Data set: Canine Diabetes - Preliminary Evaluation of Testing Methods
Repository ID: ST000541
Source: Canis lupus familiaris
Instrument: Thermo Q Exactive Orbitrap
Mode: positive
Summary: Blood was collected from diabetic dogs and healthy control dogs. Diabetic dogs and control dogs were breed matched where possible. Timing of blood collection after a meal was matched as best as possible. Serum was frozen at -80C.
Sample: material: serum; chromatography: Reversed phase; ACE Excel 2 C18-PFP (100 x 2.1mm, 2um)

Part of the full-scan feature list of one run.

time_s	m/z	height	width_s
3	143.0672	3.7e5	1
4	127.0613	8.0e5	1
4	141.0879	5.4e5	1
4	153.0883	5.2e5	1
4	154.0831	5.0e5	1
4	127.0978	3.7e5	1
4	156.0511	3.3e5	1
4	140.0926	3.2e5	1
4	140.0566	3.2e5	1
4	169.0830	2.6e5	2
4	115.0612	2.5e5	1
4	137.0566	2.5e5	1
4	166.0834	2.0e5	1
4	152.0565	2.0e5	1
4	103.0614	2.0e5	1
4	73.0760	1.6e5	1
4	154.0721	1.6e5	1
4	197.0890	1.4e5	1
4	138.0409	1.3e5	1
4	165.5287	1.2e5	1
4	84.0555	1.1e5	1
4	157.0831	9.6e4	1
4	808.5838	7.9e5	1
4	806.5686	7.0e5	1
4	125.0818	5.1e5	1
4	166.0972	4.7e5	1
4	88.0756	4.2e5	2
4	756.5520	3.9e5	1
4	168.0989	3.2e5	1
4	780.5508	3.2e5	1
4	320.8840	3.0e5	1
4	169.0940	2.9e5	1
4	121.0509	2.6e5	1
4	209.9458	2.0e5	1
4	88.1120	1.8e5	1
4	119.5169	1.6e5	1
4	199.0004	1.3e5	1
4	155.9739	1.2e5	2
4	418.7470	9.3e5	1
4	431.7546	7.8e5	1
4	126.1024	7.7e5	1
4	421.7712	7.0e5	1
4	242.2835	7.0e5	1
4	406.2465	6.6e5	1
4	103.0864	6.2e5	1
4	105.0421	6.1e5	1
4	120.0148	5.8e5	1
4	101.5086	5.6e5	1
4	91.0084	5.3e5	1
4	810.5978	5.1e5	1
4	432.7618	5.0e5	1
4	420.7600	4.9e5	1
4	113.5182	4.8e5	1
4	786.5957	4.5e5	1
4	122.0711	4.3e5	1
4	254.9148	3.9e5	1
4	165.1133	3.8e5	1
4	87.0554	3.2e5	1
4	478.3291	3.1e5	1
4	228.0067	3.1e5	1
4	84.0637	3.1e5	2
4	133.5299	3.0e5	1
4	108.5178	2.8e5	2
4	70.9911	2.8e5	1
4	145.9540	2.8e5	1
4	125.0707	2.7e5	1
4	97.0760	2.6e5	1
4	140.0817	2.4e5	1
4	171.1488	2.4e5	34
4	142.9910	2.1e5	1
4	143.0812	2.0e5	1
4	241.8833	1.7e5	1
4	103.9553	9.5e4	1
4	130.0349	7.5e4	1
4	100.0109	8.0e5	1
4	100.0137	7.2e5	1
4	132.0353	7.2e5	1
4	77.5001	6.9e5	1
4	163.9906	6.6e5	1
4	112.9665	6.4e5	1
4	140.9955	6.2e5	1
4	91.0056	4.8e5	1
4	205.0167	4.8e5	1
4	92.5032	4.6e5	1
4	78.9988	4.0e5	1
4	147.9757	3.6e5	1
4	77.0009	3.3e5	1
4	133.0328	3.3e5	1
4	118.0276	3.3e5	1
4	197.0005	3.3e5	1
4	185.9823	3.0e5	1
4	115.0862	3.0e5	1
4	96.5144	2.4e5	1
4	122.0963	2.2e5	1
4	78.5001	1.8e5	1
4	115.9641	1.8e5	2
4	79.9965	1.6e5	1
4	165.9826	1.6e5	3
4	225.9904	1.5e5	1
4	100.0756	1.5e5	33
4	116.5290	9.8e4	2
4	94.0650	9.1e4	1
4	118.5267	9.0e4	2
4	93.5031	8.9e4	1
4	300.9197	9.1e5	1
4	200.9951	9.0e5	1
4	168.9872	8.5e5	1
4	152.9946	8.5e5	1
4	105.5197	7.7e5	1
4	107.5173	7.5e5	1
4	137.9873	6.7e5	1
4	327.9174	6.0e5	1
4	153.9928	5.9e5	1
4	87.0041	5.6e5	1
4	122.9640	5.3e5	1
4	163.4907	5.2e5	1
4	286.8908	4.9e5	1
4	201.9904	4.6e5	1
4	271.9157	4.4e5	1
4	138.4949	4.1e5	1
4	196.0165	3.9e5	1
4	312.9422	3.5e5	1
4	119.5227	3.2e5	1
4	131.9741	3.0e5	1
4	234.9560	2.9e5	1
4	96.9607	2.7e5	1
4	116.1068	2.4e5	1
4	117.5293	2.3e5	1
4	75.0553	2.2e5	5
4	72.9369	1.3e5	1
4	199.0288	1.3e5	1
4	82.0192	9.6e4	1
4	193.5034	9.3e4	1
4	247.9430	8.8e4	1
4	92.0055	8.2e4	1
4	107.0190	8.1e4	2
5	130.5215	7.0e5	1
5	195.9930	6.3e5	2
5	116.5240	5.3e5	1
5	147.9702	3.4e5	1
5	167.9982	3.3e5	1
5	149.9876	3.2e5	1
5	223.9877	3.2e5	3
5	108.0152	1.5e5	1
5	152.4774	9.4e4	1
5	171.0058	9.2e4	10
5	147.0302	9.1e4	6
5	162.0014	8.5e4	3
5	119.0134	2.9e5	1
5	131.0814	1.7e5	1
5	218.9836	1.1e5	6
5	80.0495	1.1e5	15
5	104.1068	4.2e5	17
5	169.9972	1.7e5	2
5	226.9743	1.1e5	6
5	134.0446	9.8e4	28
5	72.0445	7.4e4	21
5	72.0808	7.9e4	7
6	156.9657	1.2e5	12
6	84.0444	1.7e5	33
6	211.0021	1.0e5	8
6	255.9433	9.1e4	10
6	102.0629	9.0e4	13
6	186.0183	8.1e4	9
6	82.5371	3.6e5	12
7	172.9768	1.7e5	14
7	116.0785	1.0e5	18
7	97.0396	8.9e4	34
7	217.9979	8.1e4	8
8	185.0229	6.2e5	14
8	161.0498	1.4e5	10
8	76.0393	1.2e5	34
8	91.5423	7.9e4	10
9	87.0441	6.0e5	18
9	86.0600	1.7e5	33
9	163.0454	1.7e5	17
9	97.0648	1.4e5	25
9	113.0345	1.2e5	33
9	122.0600	8.6e4	31
9	83.0492	8.1e4	29
10	176.9716	4.2e5	30
10	186.9559	2.6e5	32
10	108.0444	1.3e5	19
10	171.1377	1.2e5	32
10	131.0701	9.8e4	31
10	204.9667	8.8e4	26
10	108.0210	8.7e4	28
10	143.1065	3.8e5	30
10	125.0960	2.2e5	32
10	113.0960	2.0e5	26
10	109.1012	1.2e5	31
11	85.0648	2.0e5	22
11	99.0804	1.9e5	22
11	81.0699	8.1e4	28
11	89.0598	7.4e4	20
12	94.0054	6.0e5	19
12	111.0803	2.3e5	32
12	85.0284	2.2e5	33
12	96.0025	2.0e5	18
13	129.0908	6.9e5	25
13	200.9953	5.5e5	28
13	113.0596	4.1e5	33
13	127.0753	2.8e5	31
13	99.0441	2.6e5	33
13	102.0548	2.5e5	33
13	88.0393	2.3e5	31
13	117.0546	2.3e5	31
13	112.0393	1.1e5	32
14	128.0704	1.6e5	34
14	139.0753	1.1e5	32
14	142.9615	1.1e5	10
14	118.0499	9.5e4	31
14	107.0490	9.0e4	28
14	149.0359	8.2e4	28
15	141.0909	2.0e5	31
15	157.1221	1.8e5	32
15	103.0389	1.7e5	29
15	139.1116	1.1e5	32
15	157.0858	1.0e5	31
15	155.1064	9.3e4	31
16	177.9794	3.3e5	27
16	127.1116	1.6e5	32
16	125.0597	1.4e5	34
16	130.0498	9.8e4	31
16	111.0551	9.0e4	34
17	100.0392	2.2e5	33
17	101.0344	8.3e4	33
17	114.0549	3.0e5	33
17	129.0547	1.9e5	30
17	163.9645	9.7e4	28
19	111.0439	1.3e5	32
20	115.0389	1.6e5	30
20	143.0702	1.3e5	32
21	120.0766	1.9e5	28
22	99.0552	3.8e5	35
22	145.9537	1.1e5	28
24	104.0341	1.1e5	32
24	113.0233	7.4e4	26
25	157.9928	7.9e4	28
26	123.0441	8.1e4	30
27	167.9767	8.5e4	29
27	200.9719	9.4e4	32
28	142.9617	1.2e5	14
28	126.0272	8.0e4	29
29	139.9820	5.8e5	30
29	116.0525	1.3e5	28
30	89.0346	2.2e5	28
30	116.9661	2.1e5	22
31	150.0139	3.9e5	30
31	126.9980	1.7e5	22
31	161.9689	1.7e5	28
31	99.0033	1.5e5	22
31	153.9556	9.7e4	24
31	127.0389	8.9e4	32
32	98.9842	2.4e5	33
33	122.0191	4.4e5	29
33	132.0034	1.6e5	36
33	136.9530	6.9e5	20
33	157.9736	2.5e5	27
33	149.9402	1.1e5	27
33	164.9479	1.1e5	18
33	120.0555	9.5e4	31
33	129.0656	8.2e4	33
34	118.9425	8.2e5	22
34	139.9631	3.5e5	28
34	100.9315	8.4e4	28
35	148.0182	3.3e5	28
35	135.9452	2.2e5	25
35	103.0501	1.8e5	33
35	97.0077	1.5e5	11
35	138.0340	1.0e5	26
36	158.0026	7.4e5	11
36	120.0235	7.1e5	8
36	149.9525	6.6e5	4
36	108.5363	5.6e5	6
36	130.0078	5.5e5	7
36	151.9494	3.7e5	4
36	97.9913	3.2e5	5
36	167.9630	3.0e5	4
36	106.9919	2.7e5	6
36	203.0334	2.4e5	29
36	134.9867	2.4e5	9
36	125.0024	2.3e5	12
36	88.5248	2.3e5	6
36	190.9788	2.3e5	4
36	97.5337	2.1e5	4
36	118.9838	2.0e5	4
36	94.0451	1.7e5	4
36	100.0243	1.6e5	4
36	176.0131	1.6e5	14
36	152.9971	1.6e5	12
36	104.5232	1.5e5	4
36	119.0010	1.5e5	4
36	102.0206	1.3e5	7
36	102.5182	1.3e5	9
36	88.5209	1.3e5	4
36	102.0130	1.2e5	6
36	192.9759	1.2e5	3
36	129.1384	1.1e5	8
36	114.9874	1.0e5	4
36	144.9470	8.7e4	3
36	113.5285	8.0e4	4
36	184.9688	7.7e4	6
36	73.5317	7.4e4	3
37	100.0327	8.0e5	5
37	86.9927	7.7e5	4
37	97.0284	6.7e5	28
37	132.9980	6.0e5	4
37	169.0455	4.2e5	4
37	79.5195	4.2e5	4
37	156.0138	4.0e5	4
37	144.9919	3.4e5	5
37	91.0243	2.9e5	5
37	100.0290	2.7e5	5
37	214.9170	2.7e5	4
37	129.9792	2.6e5	5
37	89.1074	2.2e5	4
37	123.0137	2.2e5	4
37	83.5359	2.2e5	4
37	190.0020	2.1e5	5
37	81.0142	2.0e5	5
37	187.9863	1.9e5	5
37	166.9861	1.8e5	5
37	142.9888	1.8e5	3
37	169.9599	1.8e5	3
37	91.5237	1.7e5	5
37	83.0372	1.7e5	4
37	195.9679	1.7e5	14
37	93.0153	1.5e5	5
37	147.9894	1.5e5	5
37	91.5422	1.5e5	4
37	174.0244	1.5e5	4
37	177.9574	1.3e5	5
37	82.0222	1.3e5	3
37	273.9543	1.3e5	3
37	106.5389	1.3e5	6
37	169.9758	1.2e5	5
37	70.5142	1.1e5	4
37	163.0025	1.1e5	4
37	72.0808	1.1e5	5
37	154.4967	9.3e4	5
37	116.0018	9.2e4	8
37	194.9741	8.9e4	3
37	82.0138	8.8e4	3
37	126.9366	8.4e4	3
37	94.5210	8.4e4	3
37	106.9630	8.1e4	5
37	250.9383	8.1e4	4
37	132.0139	7.8e4	3
37	100.5291	7.4e4	4
37	133.0969	6.9e5	2
37	156.0419	3.7e5	16
37	116.0705	3.1e5	34
37	282.9043	3.0e5	2
37	211.9839	1.5e5	4
37	201.9917	1.3e5	3
38	170.9569	6.4e5	3
38	196.9607	2.4e5	3
38	168.9664	1.3e5	2
38	289.9256	1.1e5	3
39	124.0367	2.8e5	7
39	156.9484	2.7e5	3
39	105.0423	2.4e5	5
39	96.0419	2.2e5	7
39	151.0726	2.1e5	6
39	137.0570	1.7e5	5
39	165.0886	1.7e5	5
39	118.9715	1.3e5	3
39	176.9354	1.2e5	4
39	167.0674	1.2e5	5
39	179.0675	1.1e5	5
39	126.0159	9.9e4	4
40	244.9220	5.5e5	3
40	160.9678	5.1e5	4
40	203.2225	3.5e5	8
40	110.0211	2.1e5	5
40	125.0319	2.0e5	5
40	132.9871	1.9e5	5
40	258.8995	1.9e5	3
40	121.0370	1.9e5	5
40	153.0518	1.5e5	5
40	139.0364	1.5e5	5
40	78.0314	1.1e5	4
40	181.0831	1.0e5	5
40	165.0520	1.0e5	5
40	111.0164	9.7e4	5
40	179.1036	9.3e4	5
40	155.0307	8.2e4	7
40	177.0605	7.0e5	2
40	422.8810	6.4e5	4
40	169.0943	5.6e5	5
40	155.0787	4.9e5	2
40	259.0638	3.0e5	2
40	327.0510	1.9e5	4
41	122.9243	6.0e5	3
41	209.0897	4.1e5	3
43	207.0135	9.4e5	3
43	128.0316	6.7e5	2
43	76.0393	5.1e5	2
43	70.0649	2.7e5	2
